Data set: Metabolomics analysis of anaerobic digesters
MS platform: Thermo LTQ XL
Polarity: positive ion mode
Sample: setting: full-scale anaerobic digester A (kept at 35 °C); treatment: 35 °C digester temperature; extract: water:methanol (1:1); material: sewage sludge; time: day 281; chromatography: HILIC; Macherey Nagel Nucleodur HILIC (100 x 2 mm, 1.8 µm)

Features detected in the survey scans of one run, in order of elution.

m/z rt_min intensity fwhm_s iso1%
164.097 16.60 8.4e3 19 -
199.005 16.60 8.0e3 4 -
109.076 16.62 1.2e4 16 -
90.525 16.62 7.8e3 5 -
273.167 16.65 8.8e3 9 -
136.940 16.66 9.9e4 87 -
98.975 16.66 1.7e4 5 -
326.068 16.68 1.6e4 11 -
302.305 16.68 1.2e4 23 -
164.120 16.69 1.7e4 12 -
317.988 16.69 1.3e4 20 -
163.132 16.69 1.2e4 15 -
205.998 16.69 1.0e4 12 -
69.044 16.69 8.5e3 7 -
194.694 16.69 7.8e3 15 -
164.102 16.71 2.4e4 15 -
200.013 16.71 9.7e3 26 -
277.477 16.71 9.5e3 14 -
223.005 16.72 2.4e4 12 -
241.528 16.72 1.2e4 10 -
256.945 16.72 8.0e3 4 -
219.017 16.74 3.5e5 51 -
105.042 16.74 1.8e4 17 -
193.143 16.74 1.0e4 12 -
83.060 16.74 1.0e4 28 -
213.934 16.75 1.2e4 46 -
307.488 16.75 1.2e4 23 -
200.032 16.75 9.2e3 11 -
167.109 16.75 8.5e3 8 -
98.975 16.77 2.2e4 14 -
139.989 16.77 1.1e4 4 -
287.116 16.78 8.6e4 12 -
208.990 16.78 2.6e4 83 -
325.073 16.78 2.2e4 13 -
158.985 16.78 1.8e4 13 -
200.042 16.78 1.3e4 20 -
60.057 16.78 1.2e4 4 -
323.954 16.78 8.5e3 11 -
261.130 16.78 8.4e3 28 -
165.109 16.80 2.0e5 6 -
